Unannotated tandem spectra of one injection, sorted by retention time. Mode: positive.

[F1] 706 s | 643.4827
strong (>30%): 115.0767 117.0905 157.1216 175.1308 233.1757 389.2499 447.2927 505.3351 563.3729 621.4208
medium (5-30%): 99.0799 101.0962 186.1257 215.1600 267.1758 273.1898 291.2151 313.1991 337.1036 371.2335 390.2541 409.2642 425.3096 429.2822 437.2816 438.2830 438.7875 467.3082 487.3120 496.3349 506.3357 554.3669 561.3542 564.3792 622.4167 641.4971

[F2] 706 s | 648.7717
strong (>30%): 337.1020 389.2500 447.2896 648.7709
medium (5-30%): 99.0815 117.0895 157.1207 175.1329 186.1236 215.1426 233.1711 273.1819 313.2010 331.2084 338.1090 342.2181 371.2403 380.2438 390.2541 409.2636 409.7690 429.2738 438.2862 438.7896 467.3118 496.3255 503.3198 505.3336 506.3414 525.3501 525.8522 563.3757 564.3746 621.4143 622.4208 646.4685

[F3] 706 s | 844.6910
strong (>30%): 433.3423 434.3438 451.3575
medium (5-30%): 127.1117 145.0988 153.1257 191.1954 226.9504 249.1455 249.1810 280.2595 323.2532 434.3989 452.3551 467.3162 529.4250 533.4478 590.3962 662.6169 663.6234 664.6163 665.6074 676.5930 680.6113 681.6351 682.6195 776.5399 841.6124 841.6552 842.6595
weak (<5%): 527.3239 549.3297 559.3308 645.4770 717.6066 840.6262

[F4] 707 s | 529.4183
strong (>30%): 227.1994
medium (5-30%): 145.0993 151.0982 200.9509 201.0863 205.1582 213.1610 217.1190 227.2405 228.2057 236.9868 243.1417 243.2011 311.2877 325.1744 428.1758 473.3752 529.4233
weak (<5%): 319.1879 514.3804

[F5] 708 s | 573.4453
strong (>30%): 227.1996 233.1121 573.4458
medium (5-30%): 151.1126 159.1107 213.1730 215.1745 234.1158 251.1206 261.1107 261.1461 262.1460 263.1633 267.1677 283.2575 284.2707 291.1919 311.2862 337.1006 365.1366 501.3813
weak (<5%): 124.0864 136.0826 141.1528 158.1047 183.1171 203.1535 215.9982 252.1261 252.2562 287.1598 311.2370 355.2569 405.4055 409.3442 443.3461

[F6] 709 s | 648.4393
strong (>30%): 337.1039 447.2907 648.4396
medium (5-30%): 87.0463 117.0896 157.1236 175.1310 186.1239 215.1423 233.1738 244.1670 273.1867 291.2171 302.2115 331.2138 338.1075 351.2237 380.2432 389.2505 409.2635 429.2817 437.7747 438.2877 438.7943 445.2721 448.2904 467.3060 467.8085 496.3304 505.3324 506.3347 563.3741 564.3796 621.4143 622.4199 645.4967

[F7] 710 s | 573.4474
strong (>30%): 227.2003 573.4469
medium (5-30%): 228.1998 233.1152 261.1445 291.1920 337.1077 365.1375 571.4265
weak (<5%): 137.1312 149.1324 183.1792 193.1212 231.1032 234.0936 235.1328 259.1314 263.1595 366.1520

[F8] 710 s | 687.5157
strong (>30%): 401.2313 403.2413 404.2447 685.4974 687.5139
medium (5-30%): 87.0437 199.1518 209.1919 217.1245 261.1474 283.2626 300.2657 307.2592 309.2782 310.2879 311.1407 334.2259 346.2438 347.1781 363.2701 366.0066 377.2299 389.9554 396.3918 402.2314 411.3705 412.2583 486.3713 491.3526 501.3942 543.4448 628.2573 628.4379 683.4771 684.5425 684.5848

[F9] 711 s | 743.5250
strong (>30%): 115.0749 117.0919 157.1221 175.1318 186.1216 215.1397 233.1736 291.2152 309.2769 389.2501 409.2610 438.2901 447.2895 505.3322 525.8521 563.3728 679.4542 737.4957 741.5729
medium (5-30%): 101.0956 195.1464 244.1651 273.1951 309.2268 325.2199 380.2368 467.3056 467.8111 525.3615 543.3792 564.3723 622.4158 676.5998 738.4911 739.5318 741.5378

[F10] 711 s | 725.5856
strong (>30%): 723.5746 725.5869
medium (5-30%): 227.1949 283.2608 284.2668 285.2669 441.2802 722.6265
weak (<5%): 100.0822 121.1000 139.0923 151.0921 161.1296 177.0885 183.0973 249.1490 261.1912 264.1859 285.1637 307.2579 359.2219 365.1376 385.2693 398.3906 411.3657 417.2152 429.2612 437.3557 442.3222 443.2751 496.3373 612.4153 629.4864 641.0106 657.5378 705.4949

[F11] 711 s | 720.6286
strong (>30%): 283.2637
medium (5-30%): 97.1006 137.0615 139.1195 183.1346 189.1296 255.2312 263.2514 284.2635 307.2594 309.2709 311.3041 325.2690 337.1036 412.3764 465.3706 487.8127 717.5130 717.5750 718.5043 718.5692
weak (<5%): 151.1132 228.2020 235.2029 239.2337 246.2136 310.2769 427.3556 435.3805 467.3098 549.4279 559.4483 607.4630 666.4352 670.4438 717.6275

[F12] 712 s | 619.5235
strong (>30%): 619.5249
medium (5-30%): 227.2003 228.2023 305.1732 617.4767
weak (<5%): 92.0672 99.0376 120.0976 145.1004 147.0207 160.0899 165.0706 170.1164 173.1261 178.1124 183.1016 194.1252 195.1399 207.1458 209.1186 242.2207 251.0861 269.2462 305.2058 305.2782 306.1702 308.1754 311.2847 331.1843 333.2015 377.2339 391.7396 399.2971 603.4253 612.4213 616.5728

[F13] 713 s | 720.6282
strong (>30%): 283.2608
medium (5-30%): 119.0853 120.9642 133.0826 135.1148 209.1129 215.1747 227.2000 228.2068 233.1772 243.1724 263.2343 284.2642 286.2296 286.2869 295.1791 307.2648 308.2664 309.2768 325.2670 395.3418 397.3777 405.2198 405.2562 411.2857 429.2751 545.4274 717.5410 718.6063 720.6326
weak (<5%): 121.1053 163.1447 211.1201 218.9163 227.2703 358.2285

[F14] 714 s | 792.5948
strong (>30%): 792.6014
medium (5-30%): 309.2798 310.2797
weak (<5%): 109.0980 147.0654 147.1167 151.1148 158.1242 158.9708 159.1409 163.0706 173.1197 200.1367 211.1324 224.1658 227.1189 231.1548 233.1754 241.2234 293.2206 311.2867 341.3071 371.2386 438.7906 452.2914 479.4025 504.2932 509.3253 554.3898 564.3862 670.5004 710.9743 724.6586 789.5286 789.5710 790.6113

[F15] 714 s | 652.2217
strong (>30%): 337.1030
medium (5-30%): 338.1114 648.4378 648.7683 649.1001
weak (<5%): 649.4508

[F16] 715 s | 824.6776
strong (>30%): 255.2305 824.6793
medium (5-30%): 89.0601 105.0686 111.1126 131.0888 145.1027 157.1192 191.1832 214.1619 215.1450 226.9955 243.1674 256.2344 263.2243 275.1975 283.2567 284.2590 291.2229 297.2824 298.2796 299.2601 313.1945 315.2206 325.1240 325.2540 331.2188 337.1082 448.3117 502.2676 511.4224 518.3485 545.3300 573.3950 582.6626 638.5158

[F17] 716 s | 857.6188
strong (>30%): 792.5950 793.5959
medium (5-30%): 107.0856 155.1102 156.0944 157.1272 175.1387 233.1733 287.1060 322.2039 387.2330 418.2757 429.2933 431.2303 447.2838 510.4283 516.3968 540.3969 541.4246 572.8862 642.4430 662.6122 663.5942 668.4651 680.6044 698.4669 715.5247 718.5023 737.5104 795.5594 853.5540 853.6381 853.6758 854.6221 854.7309 855.6143

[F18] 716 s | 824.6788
strong (>30%): 255.2312
medium (5-30%): 125.0866 133.0871 166.0886 175.1314 177.1077 185.1311 204.1453 235.1730 256.2345 283.2581 291.1969 294.2153 297.2774 327.2317 335.2692 339.3178 353.1522 369.2364 465.3412 477.2868 496.3155 507.4254 509.4133 532.4440 564.3860 571.3632 603.4863 666.8271 771.5837 802.8717 821.6711 822.2299 822.5753 822.6343 824.6700

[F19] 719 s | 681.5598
strong (>30%): 337.1023 365.1350 366.1367 681.5592
medium (5-30%): 283.2635 284.2681 338.1065 395.2537 397.2805 679.5474
weak (<5%): 109.0997 151.1136 227.2023 243.0997 280.2627 345.2412 363.2573 367.1434

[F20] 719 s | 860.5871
strong (>30%): 792.5956 793.5952
medium (5-30%): 93.0708 119.0980 125.0950 127.0745 175.1342 235.1576 261.1711 273.1855 280.2307 299.7488 333.2320 343.2608 344.8998 361.2730 371.2442 387.2567 407.2626 407.2904 425.3772 447.3144 456.3432 501.3829 549.4890 563.3863 583.3936 680.6096 681.6247 794.5959 795.5646 814.3372 857.6302 857.6988 858.6142 858.7552

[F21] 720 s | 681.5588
strong (>30%): 337.1053 365.1338 681.5598
medium (5-30%): 338.1060 366.1383 679.5435
weak (<5%): 207.1376 283.2581 329.2095 395.2513

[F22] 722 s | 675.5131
strong (>30%): 283.2632 337.1052 365.1344 675.5121
medium (5-30%): 157.1023 175.1286 226.9566 284.2664 307.2697 311.2567 333.1642 359.2152 389.2334 430.3158 563.3828 643.4881 672.5283 673.4992
weak (<5%): 119.0915 133.1042 147.1167 213.1631 265.1351 281.1731 291.2704 309.2662 338.1045 345.1989 347.2369 373.3147 395.2545 516.3624 564.3817 607.4919 629.4716 673.1500

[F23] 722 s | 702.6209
strong (>30%): 309.2780 311.2929
medium (5-30%): 157.0996 309.2357 310.2802 361.2269 365.1286 387.2480 391.2429 401.2308 402.2333 648.7854 699.5640 700.5237
weak (<5%): 149.1032 153.1230 177.0842 201.1568 239.1110 263.2345 265.2473 299.0581 307.2317 307.2582 312.2969 345.7404 353.3381 403.2272 404.2219 421.3671 427.3433 486.3963 633.4439 648.0981 648.4374 700.5651

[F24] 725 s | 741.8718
strong (>30%): 115.0742 117.0912 157.1233 175.1316 186.1233 233.1726 389.2454 447.2923 505.3326 563.3726 621.4138 737.5038
medium (5-30%): 118.0975 215.1615 234.1795 247.8336 273.1919 291.2124 292.2152 302.7114 305.8683 309.2202 411.3703 429.2785 438.7891 467.3016 487.3277 496.8186 497.3366 541.3994 679.4591 680.4620 738.5039 738.5731 739.5519 739.6054

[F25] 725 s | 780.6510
strong (>30%): 255.2304
medium (5-30%): 81.0676 146.9833 175.1313 233.1567 256.2350 283.2610 297.2820 315.2891 425.2652 497.3560 737.5239 778.5844 780.6400
weak (<5%): 141.1672 149.1018 149.1359 151.1094 152.9713 179.1385 223.0588 223.1347 277.0999 309.2821 339.3291 353.2333 367.3517 377.3149 419.2376 442.3131 464.3111 497.3121 516.3557 715.5940 777.5767 778.6465

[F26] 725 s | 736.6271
strong (>30%): 255.2306
medium (5-30%): 77.0368 87.0444 117.0928 135.0953 141.1607 151.1172 157.1235 175.1295 195.1174 207.1489 256.2382 283.2596 284.2615 295.1581 297.2754 298.2864 397.3893 411.3645 427.2999 453.2912 454.2928 458.2932 469.2997 481.3282 554.3586 554.3901 558.4171 602.5417 603.4090 621.4198 670.9488 679.4682 733.5789 734.5635 734.6282

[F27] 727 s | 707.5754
strong (>30%): 365.1349 366.1385 707.5750
medium (5-30%): 151.1126 184.0747 209.1193 309.2803 310.2816 311.2952 366.1081 367.1373 453.3012 525.3491 705.5479 705.5848
weak (<5%): 149.1323 157.1208 175.1104 194.1174 227.1669 263.2253 277.1431 317.2050 341.1975 367.2316 397.2234 411.3563 419.2346 422.3271 439.2870 554.8906 617.4812 676.7681 701.3812 704.5511 704.6171

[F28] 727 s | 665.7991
strong (>30%): 663.5520
medium (5-30%): 117.0907 157.1198 175.1323 233.1752 302.2050 365.1374 366.1341 380.2412 389.2505 447.2937 505.3383 506.3331 563.3730 621.4154
weak (<5%): 115.0763 231.1560 325.1984 409.2738 445.2780 496.3309 545.3569 622.4203

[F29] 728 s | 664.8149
strong (>30%): 115.0777 117.0897 157.1203 175.1329 206.1418 233.1727 244.1693 311.2900 325.1955 365.1346 447.2928 505.3275 561.3602 563.3658 621.4116
medium (5-30%): 99.0425 137.1070 177.1155 186.1258 214.1389 271.1892 291.2111 310.2775 312.3020 348.2538 371.2343 380.7383 389.2453 495.3203 504.3204 506.3423 511.4104 597.4383 622.4066 662.5024

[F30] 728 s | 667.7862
strong (>30%): 365.1322 447.2863 505.3286 621.4130 664.5526 665.5491 667.7928
medium (5-30%): 145.0977 157.1263 175.1312 186.1250 187.1296 214.1313 233.1743 253.1912 273.1805 313.1932 325.2031 366.1397 369.7592 385.2195 389.2453 409.2657 429.2846 438.2893 438.7850 445.2729 467.3138 467.8060 503.3191 506.3381 511.4022 525.3431 554.3743 563.3689 622.4233

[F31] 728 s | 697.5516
strong (>30%): 695.5750 697.5550
medium (5-30%): 87.0447 109.0744 133.0965 137.0935 164.0093 168.0368 169.0971 207.1419 243.1177 251.1191 255.1732 256.2340 272.1617 277.2577 279.2277 283.2679 284.2610 305.2451 309.2740 344.2320 384.2502 384.3369 387.2111 387.2457 413.2663 415.2827 439.2858 441.3073 484.3414 611.4907 627.4655 627.4937 637.5249 695.5291

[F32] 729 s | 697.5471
strong (>30%): 695.5759 697.5490
medium (5-30%): 107.0837 109.1029 119.0905 186.1175 189.1180 198.0255 217.1985 219.1242 283.2597 300.2775 355.2270 361.1922 365.1451 383.2346 383.3309 385.2325 387.2473 401.2357 411.2540 413.2654 414.2734 416.2887 439.3283 467.2969 505.3356 525.3491 539.8432 615.5177 624.3978 635.5263 663.5840 664.4299 678.5872 695.5237

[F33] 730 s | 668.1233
strong (>30%): 365.1384 389.2591 447.2899 511.4181 563.3740 664.5565 665.5698 666.5707 668.1234
medium (5-30%): 99.0840 115.0737 157.1035 157.1210 233.1721 272.1794 291.2121 293.1718 301.1967 350.2188 366.1399 371.2345 380.7447 387.2411 409.2629 429.2809 438.2888 445.2709 467.8141 496.3318 505.3362 553.8567 554.3665 602.5084 619.3943 621.4180 622.4318

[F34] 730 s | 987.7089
strong (>30%): 117.0891 175.1313 985.7468 987.7068
medium (5-30%): 115.0745 157.1188 206.1369 215.1430 215.1659 233.1714 244.1655 251.1894 271.2062 273.1888 291.2126 293.2035 299.7315 328.7503 331.2311 349.2654 389.2524 447.2882 505.3357 563.3621 616.4624 619.4120 621.4197 674.4982 679.4608 737.5095 795.5433 853.5844 984.2186 984.7313 985.2234 986.2033

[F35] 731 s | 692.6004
strong (>30%): 255.2297
medium (5-30%): 102.1174 133.0542 134.0928 139.0734 167.1077 207.1054 219.1408 226.9458 249.1124 252.1263 252.9747 256.2349 267.1596 283.2570 284.2677 295.1795 297.2759 298.0868 319.2357 343.2146 353.2476 373.2256 405.2495 406.2570 411.2445 447.2928 511.3954 525.8393 558.3597 667.4436 667.7840 668.1246 680.4921 688.5040 689.5371

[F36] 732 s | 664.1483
strong (>30%): 115.0762 117.0899 175.1310 233.1755 244.1673 389.2488 447.2921 505.3371 563.3739 621.4142
medium (5-30%): 137.1077 157.1237 166.1274 186.1192 215.1631 251.1941 273.1836 291.2164 302.2043 309.2776 311.2893 313.1953 331.2039 365.1339 380.2450 407.3003 445.2740 448.2922 465.3419 496.3149 503.3176 506.3327 511.4065 561.3586 622.4239 661.4937

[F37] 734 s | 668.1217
strong (>30%): 175.1336 186.1226 233.1747 365.1391 389.2506 447.2946 505.3377 563.3737 621.4197 664.5567 665.5614 668.1207
medium (5-30%): 117.0912 157.1025 157.1198 234.1723 263.1267 291.2147 313.1960 325.1991 342.2140 371.2338 380.2448 409.2622 409.7691 438.2781 438.7865 448.2944 467.3094 467.8105 487.3222 496.3232 583.3952 602.5065 622.4250 666.5643

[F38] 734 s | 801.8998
strong (>30%): 117.0905 157.1192 175.1330 226.9510 233.1745 244.1670 273.1851 505.3345 563.3658 679.4550 737.5057 799.6084
medium (5-30%): 176.1368 186.1240 195.1458 215.1617 247.8326 302.2090 371.2355 398.2805 447.2913 465.8325 467.3014 467.8099 496.3283 553.8624 554.8694 612.4160 621.4155 699.4775 738.5130 793.9001 795.5399 796.5446 799.9003 801.9106

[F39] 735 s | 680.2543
strong (>30%): 337.1053 365.1346
medium (5-30%): 283.2645 338.1070 366.1378
weak (<5%): 367.1467

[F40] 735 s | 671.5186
strong (>30%): 235.1368 263.1236 387.2502 667.7926 668.1226 668.4552 671.5184
medium (5-30%): 81.0703 117.0944 123.0812 138.0875 157.0944 158.9592 253.1724 281.1363 281.1687 307.2633 309.2798 311.2909 332.2127 357.2073 359.2226 361.2325 375.1909 375.2416 385.2388 388.2522 389.2248 503.3192 601.3023 602.5062 624.5567 634.5807 667.4535 668.7737 669.5181

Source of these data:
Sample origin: Homo sapiens
Mass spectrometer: maXis
Study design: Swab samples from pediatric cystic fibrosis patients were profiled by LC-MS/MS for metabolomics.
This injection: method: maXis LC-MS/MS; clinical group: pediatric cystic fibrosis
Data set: Pediatric CF samples
